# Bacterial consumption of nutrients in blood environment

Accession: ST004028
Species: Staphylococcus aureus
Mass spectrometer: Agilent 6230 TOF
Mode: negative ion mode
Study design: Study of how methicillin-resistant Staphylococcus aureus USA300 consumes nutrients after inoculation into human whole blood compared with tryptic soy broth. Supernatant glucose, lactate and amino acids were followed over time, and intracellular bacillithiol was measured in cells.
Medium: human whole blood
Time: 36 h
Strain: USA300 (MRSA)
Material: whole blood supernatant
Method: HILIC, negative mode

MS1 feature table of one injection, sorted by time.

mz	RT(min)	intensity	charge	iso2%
420.864	16.42	6.7e3	-	-
289.938	16.44	1.2e4	-	-
98.967	16.44	8.6e3	-	-
338.902	16.44	7.8e3	-	-
240.931	16.45	1.6e4	-	-
237.950	16.45	7.0e3	-	-
266.961	16.45	6.8e3	-	-
514.845	16.45	6.3e3	-	-
281.004	16.47	1.7e4	-	-
284.940	16.47	1.4e4	-	-
644.834	16.47	6.9e3	-	-
424.887	16.49	8.7e3	-	-
534.860	16.49	8.5e3	-	-
268.973	16.49	6.4e3	-	-
212.948	16.50	1.4e4	-	-
360.903	16.50	1.1e4	-	-
312.907	16.52	9.8e3	-	-
582.845	16.52	9.3e3	-	-
552.860	16.52	7.2e3	-	-
211.954	16.54	1.1e4	-	-
436.876	16.54	8.3e3	-	-
250.956	16.54	7.2e3	-	-
322.917	16.54	6.9e3	-	-
568.846	16.55	7.1e3	-	-
236.948	16.57	1.0e4	-	-
386.879	16.57	7.3e3	-	-
206.963	16.57	6.6e3	-	-
344.917	16.59	7.2e3	-	-
393.902	16.59	6.9e3	-	-
498.836	16.59	6.5e3	-	-
438.880	16.62	1.3e4	-	-
312.902	16.62	9.4e3	-	-
212.952	16.64	1.4e4	-	-
369.882	16.64	9.8e3	-	-
294.946	16.64	8.9e3	-	-
306.928	16.64	7.0e3	-	-
454.867	16.65	1.2e4	-	-
250.953	16.65	8.0e3	-	-
548.838	16.67	7.1e3	-	-
143.984	16.67	6.3e3	-	-
283.001	16.69	1.7e4	-	-
368.902	16.69	1.2e4	-	-
444.882	16.69	9.4e3	-	-
568.853	16.69	7.6e3	-	-
644.839	16.69	6.8e3	-	-
352.922	16.70	1.0e4	-	-
1038.005	16.70	9.5e3	-	-
257.940	16.74	7.4e3	-	-
443.895	16.74	6.7e3	-	-
340.913	16.74	6.6e3	-	-
268.902	16.75	6.5e3	-	-
289.939	16.77	1.2e4	-	-
338.898	16.77	9.5e3	-	-
552.850	16.79	7.8e3	-	-
466.871	16.79	7.7e3	-	-
359.985	16.79	6.3e3	-	-
1021.643	16.80	1.3e4	-	-
354.919	16.80	9.5e3	-	-
294.904	16.82	1.4e4	-	-
90.148	16.82	1.2e4	-	-
420.858	16.82	7.5e3	-	-
190.934	16.82	7.3e3	-	-
440.876	16.84	1.1e4	-	-
90.143	16.85	1.2e4	-	-
524.831	16.85	6.8e3	-	-
268.969	16.85	6.5e3	-	-
567.864	16.87	7.5e3	-	-
1021.666	16.89	1.2e4	-	-
352.916	16.89	1.0e4	-	-
319.902	16.89	7.2e3	-	-
289.934	16.90	1.1e4	-	-
468.873	16.90	7.7e3	-	-
340.909	16.90	7.4e3	-	-
377.907	16.90	7.3e3	-	-
266.967	16.90	6.4e3	-	-
453.863	16.90	6.3e3	-	-
240.931	16.92	1.6e4	-	-
484.873	16.92	9.7e3	-	-
1022.553	16.92	8.4e3	-	-
524.825	16.92	8.0e3	-	-
386.881	16.92	7.2e3	-	-
265.948	16.92	6.5e3	-	-
444.885	16.94	8.9e3	-	-
290.934	16.95	1.2e4	-	-
436.880	16.95	9.8e3	-	-
552.858	16.95	7.6e3	-	-
454.868	16.97	1.2e4	-	-
448.860	16.97	7.4e3	-	-
420.864	16.97	6.9e3	-	-
257.941	16.99	7.9e3	-	-
385.875	17.02	1.4e4	-	-
338.897	17.02	8.5e3	-	-
568.855	17.02	8.1e3	-	-
468.866	17.02	6.9e3	-	-
284.938	17.04	1.2e4	-	-
233.925	17.05	7.0e3	-	-
514.839	17.05	6.4e3	-	-
268.974	17.07	6.5e3	-	-
1021.642	17.09	1.2e4	-	-
452.863	17.09	8.5e3	-	-
258.921	17.10	1.3e4	-	-
454.872	17.12	1.2e4	-	-
422.858	17.12	1.0e4	-	-
252.929	17.12	9.8e3	-	-
532.839	17.12	9.4e3	-	-
155.005	17.14	1.9e4	-	-
212.949	17.14	1.4e4	-	-
335.912	17.14	1.4e4	-	-
290.931	17.14	1.3e4	-	-
284.942	17.14	1.1e4	-	-
236.942	17.14	9.9e3	-	-
551.867	17.14	6.4e3	-	-
444.886	17.15	1.0e4	-	-
336.917	17.17	8.6e3	-	-
393.900	17.19	7.6e3	-	-
319.902	17.19	7.5e3	-	-
482.836	17.19	6.3e3	-	-
90.146	17.20	1.2e4	-	-
275.000	17.20	9.4e3	-	-
344.918	17.20	6.9e3	-	-
380.897	17.22	7.4e3	-	-
168.982	17.24	1.1e4	-	-
91.583	17.24	7.5e3	-	-
279.926	17.24	6.8e3	-	-
281.004	17.25	1.7e4	-	-
257.937	17.25	7.1e3	-	-
211.953	17.27	1.1e4	-	-
289.935	17.29	1.0e4	-	-
324.914	17.29	6.3e3	-	-
190.932	17.30	8.7e3	-	-
336.911	17.30	8.3e3	-	-
212.951	17.32	1.3e4	-	-
424.886	17.32	8.6e3	-	-
250.953	17.32	6.8e3	-	-
440.873	17.34	1.0e4	-	-
236.945	17.34	9.0e3	-	-
1037.998	17.34	8.7e3	-	-
217.019	17.34	8.2e3	-	-
206.961	17.34	8.1e3	-	-
544.834	17.34	6.3e3	-	-
448.863	17.35	7.0e3	-	-
318.933	17.37	1.5e4	-	-
335.908	17.37	1.4e4	-	-
234.921	17.39	1.1e4	-	-
346.908	17.42	1.6e4	-	-
211.951	17.42	1.1e4	-	-
276.922	17.42	9.0e3	-	-
568.857	17.42	7.1e3	-	-
443.891	17.42	6.7e3	-	-
90.151	17.44	1.2e4	-	-
548.836	17.45	7.5e3	-	-
268.973	17.45	6.6e3	-	-
500.852	17.47	8.2e3	-	-
200.937	17.49	1.1e4	-	-
222.950	17.49	8.3e3	-	-
283.936	17.49	7.8e3	-	-
274.943	17.50	2.0e4	-	-
111.882	17.50	1.1e4	-	-
414.889	17.50	7.8e3	-	-
212.947	17.54	1.4e4	-	-
506.869	17.54	1.3e4	-	-
444.878	17.54	9.4e3	-	-
538.822	17.54	6.6e3	-	-
266.967	17.54	6.6e3	-	-
388.887	17.55	9.0e3	-	-
360.899	17.59	1.2e4	-	-
468.871	17.59	7.8e3	-	-
498.837	17.59	7.4e3	-	-
379.904	17.59	6.5e3	-	-
128.972	17.60	1.5e4	-	-
290.928	17.60	1.0e4	-	-
289.933	17.60	1.0e4	-	-
335.910	17.62	1.3e4	-	-
336.918	17.64	9.1e3	-	-
420.861	17.64	8.7e3	-	-
448.860	17.65	7.7e3	-	-
343.994	17.65	6.4e3	-	-
290.933	17.67	1.1e4	-	-
552.860	17.69	8.0e3	-	-
268.904	17.69	7.4e3	-	-
319.902	17.69	7.4e3	-	-
446.875	17.72	1.1e4	-	-
436.882	17.75	9.9e3	-	-
414.891	17.75	9.2e3	-	-
551.869	17.75	7.9e3	-	-
257.941	17.75	7.5e3	-	-
98.970	17.75	6.8e3	-	-
276.923	17.77	9.7e3	-	-
211.951	17.79	1.1e4	-	-
90.146	17.82	1.2e4	-	-
283.938	17.82	8.5e3	-	-
212.951	17.85	1.4e4	-	-
290.928	17.85	1.1e4	-	-
548.842	17.85	7.4e3	-	-
498.836	17.85	6.4e3	-	-
155.005	17.87	1.9e4	-	-
279.927	17.87	8.4e3	-	-
424.885	17.87	8.0e3	-	-
322.921	17.87	7.1e3	-	-
344.919	17.87	6.8e3	-	-
